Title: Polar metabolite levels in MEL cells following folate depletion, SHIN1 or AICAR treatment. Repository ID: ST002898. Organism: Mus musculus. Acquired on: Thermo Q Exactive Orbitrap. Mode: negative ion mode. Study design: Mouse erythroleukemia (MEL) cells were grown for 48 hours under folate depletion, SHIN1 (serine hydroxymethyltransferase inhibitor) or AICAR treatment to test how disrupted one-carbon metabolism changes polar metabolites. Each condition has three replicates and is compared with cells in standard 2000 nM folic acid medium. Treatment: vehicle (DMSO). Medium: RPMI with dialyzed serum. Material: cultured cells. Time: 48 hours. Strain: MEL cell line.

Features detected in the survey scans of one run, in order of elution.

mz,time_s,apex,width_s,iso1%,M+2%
505.833,1062,1.9e5,21,-,-
860.718,1062,8.9e4,13,-,-
538.820,1062,8.2e4,10,-,-
101.989,1063,4.0e5,34,-,-
372.893,1063,2.0e5,33,-,-
684.779,1063,1.4e5,6,-,-
439.862,1065,1.9e5,21,-,-
664.783,1065,1.5e5,10,-,-
508.835,1066,5.9e5,16,-,-
207.953,1066,4.0e5,31,-,-
82.975,1066,3.8e5,37,-,-
825.061,1066,3.5e5,14,-,-
142.982,1066,2.2e5,34,-,-
984.176,1066,2.0e5,17,-,-
188.927,1066,1.9e5,16,-,-
438.865,1066,1.7e5,31,-,-
667.283,1066,1.6e5,17,-,-
373.884,1066,1.6e5,28,-,-
472.848,1066,1.4e5,16,-,-
180.926,1066,1.3e5,33,-,-
110.024,1066,9.1e4,13,-,-
295.405,1067,8.5e5,24,-,-
860.050,1067,7.5e5,14,-,-
648.119,1067,5.3e5,11,-,-
527.329,1067,3.6e5,20,50,-
378.886,1067,3.4e5,17,-,-
100.001,1067,3.1e5,27,-,-
760.755,1067,3.1e5,17,-,-
102.990,1067,2.9e5,34,-,-
803.072,1067,2.7e5,20,101,-
185.971,1067,2.3e5,31,-,-
749.764,1067,2.1e5,14,-,-
601.805,1067,2.0e5,18,-,-
478.857,1067,1.9e5,24,-,-
895.705,1067,1.9e5,26,106,-
145.979,1067,1.8e5,30,-,-
419.866,1067,1.8e5,27,-,-
697.440,1067,1.5e5,17,-,-
188.955,1067,1.3e5,23,-,-
96.977,1067,1.2e5,13,-,-
540.818,1067,9.3e4,11,-,-
838.060,1069,8.6e5,16,-,-
825.228,1069,6.0e5,16,-,-
277.924,1069,4.6e5,20,-,-
162.953,1069,4.6e5,28,-,-
789.740,1069,3.5e5,13,105,-
315.401,1069,3.4e5,21,54,-
454.351,1069,3.3e5,20,85,-
898.709,1069,2.6e5,14,-,-
416.899,1069,2.5e5,20,-,-
156.955,1069,2.5e5,20,-,-
655.290,1069,2.3e5,18,-,-
384.875,1069,2.1e5,27,-,-
347.863,1069,1.8e5,21,-,-
87.974,1069,1.2e5,13,-,-
100.219,1069,1.2e5,21,-,-
228.957,1069,1.1e5,33,-,-
402.884,1069,1.0e5,26,-,-
560.316,1070,9.8e5,20,70,-
739.260,1070,8.3e5,17,79,-
758.756,1070,7.0e5,20,-,-
895.370,1070,7.0e5,16,-,-
845.227,1070,5.4e5,11,83,-
754.420,1070,4.5e5,14,-,-
944.025,1070,4.3e5,11,-,-
204.970,1070,4.2e5,26,-,-
719.097,1070,4.1e5,13,89,-
767.751,1070,4.0e5,13,75,-
931.193,1070,3.7e5,17,-,-
979.344,1070,3.1e5,11,-,-
732.762,1070,3.0e5,14,-,-
162.965,1070,3.0e5,28,-,-
692.784,1070,3.0e5,20,-,-
91.637,1070,2.9e5,20,-,-
697.107,1070,2.8e5,18,-,-
838.395,1070,2.8e5,13,83,-
386.880,1070,2.7e5,17,-,-
754.754,1070,2.6e5,16,-,-
362.891,1070,2.3e5,16,-,-
944.359,1070,2.2e5,9,-,-
951.191,1070,1.9e5,13,95,-
813.736,1070,1.8e5,21,-,-
909.036,1070,1.7e5,13,-,-
103.413,1070,1.7e5,17,-,-
182.988,1070,1.7e5,18,-,-
162.950,1070,1.7e5,28,-,-
183.984,1070,1.5e5,18,-,-
103.411,1070,1.5e5,20,-,-
286.890,1070,1.5e5,11,-,-
261.917,1070,1.4e5,20,-,-
558.816,1070,1.4e5,11,-,-
82.085,1070,1.4e5,17,-,-
296.919,1070,1.2e5,20,-,-
246.897,1070,1.1e5,16,-,-
547.325,1070,9.6e4,17,-,-
719.264,1072,1.1e6,18,78,-
633.295,1072,1.1e6,17,59,-
696.772,1072,1.0e6,16,-,-
580.312,1072,9.9e5,14,62,-
970.685,1072,9.1e5,18,15,12
873.381,1072,8.3e5,13,-,-
898.208,1072,6.6e5,6,-,-
792.243,1072,6.5e5,13,74,-
732.428,1072,5.8e5,7,-,-
683.776,1072,5.6e5,9,-,-
389.877,1072,5.2e5,17,-,-
878.212,1072,4.5e5,16,111,-
661.449,1072,3.9e5,14,-,-
303.908,1072,3.8e5,17,-,-
91.639,1072,3.6e5,18,-,-
966.013,1072,3.5e5,14,-,-
873.715,1072,3.4e5,17,-,-
420.864,1072,3.0e5,16,-,-
860.384,1072,2.8e5,11,-,-
310.934,1072,2.7e5,23,-,-
79.865,1072,2.5e5,17,-,-
376.906,1072,2.5e5,21,-,-
208.954,1072,2.4e5,28,-,-
931.025,1072,2.4e5,7,-,-
73.977,1072,2.2e5,17,-,-
73.978,1072,2.2e5,16,-,-
124.001,1072,2.1e5,14,-,-
70.313,1072,2.1e5,16,-,-
417.860,1072,2.1e5,23,-,-
76.199,1072,1.9e5,17,-,-
331.893,1072,1.6e5,20,-,-
82.087,1072,1.5e5,18,-,-
323.904,1072,1.4e5,16,-,-
85.751,1072,1.4e5,17,-,-
82.973,1072,1.2e5,40,-,-
83.725,1072,1.1e5,24,-,-
162.904,1072,9.8e4,23,-,-
93.860,1072,8.6e4,6,-,-
335.397,1073,1.0e6,16,-,-
772.248,1073,8.2e5,14,94,-
864.721,1073,6.8e5,21,-,-
707.771,1073,3.7e5,16,-,-
124.971,1073,3.5e5,34,-,-
122.972,1073,3.1e5,33,-,-
270.942,1073,3.0e5,26,-,-
825.395,1073,2.9e5,13,-,-
866.721,1073,2.7e5,17,-,-
356.904,1073,2.4e5,17,-,-
79.864,1073,2.3e5,18,-,-
590.814,1073,2.1e5,21,-,-
76.200,1073,1.9e5,17,-,-
256.926,1073,1.6e5,28,-,-
971.340,1073,1.4e5,9,-,-
87.973,1073,1.2e5,11,-,-
740.263,1073,1.2e5,16,-,-
85.752,1073,1.1e5,16,-,-
73.727,1073,8.1e4,9,-,-
983.675,1075,6.3e5,18,-,-
354.892,1075,5.9e5,18,-,-
171.960,1075,5.1e5,23,-,-
387.878,1075,4.6e5,17,-,-
794.731,1075,4.6e5,16,-,-
830.051,1075,4.0e5,11,-,-
684.110,1075,2.9e5,13,-,-
84.009,1075,2.6e5,75,-,-
400.903,1075,2.4e5,9,-,-
237.932,1075,2.2e5,17,-,-
141.981,1075,2.1e5,21,-,-
822.723,1075,2.1e5,9,-,-
906.694,1075,1.9e5,10,-,-
334.922,1075,1.9e5,24,-,-
586.817,1075,1.8e5,20,-,-
70.312,1075,1.8e5,18,-,-
228.839,1075,1.2e5,26,-,-
241.921,1075,1.2e5,9,-,-
202.952,1076,1.0e6,24,-,-
832.714,1076,6.7e5,14,26,-
865.374,1076,5.2e5,10,-,-
688.766,1076,4.1e5,13,-,-
737.417,1076,3.3e5,16,-,-
900.695,1076,2.9e5,14,-,-
958.676,1076,2.9e5,14,-,-
186.972,1076,2.1e5,23,-,-
886.199,1076,1.6e5,9,-,-
333.898,1076,1.6e5,26,-,-
123.971,1077,5.1e5,27,-,-
843.384,1077,4.1e5,7,-,-
134.973,1077,4.1e5,28,-,-
938.678,1077,3.9e5,16,-,-
100.982,1077,2.5e5,30,-,-
914.026,1077,2.3e5,14,-,-
833.216,1077,2.2e5,13,77,-
991.662,1077,2.2e5,13,-,-
343.384,1077,1.5e5,20,-,-
799.728,1079,9.7e5,14,25,-
905.693,1079,6.2e5,11,-,-
885.697,1079,5.7e5,14,-,-
759.410,1079,5.1e5,13,-,-
162.954,1079,3.6e5,10,-,-
702.096,1079,3.2e5,11,-,-
674.270,1079,3.0e5,13,118,-
780.235,1079,3.0e5,14,63,-
727.251,1079,2.6e5,13,142,-
986.659,1079,1.8e5,11,-,-
122.962,1079,1.4e5,11,-,-
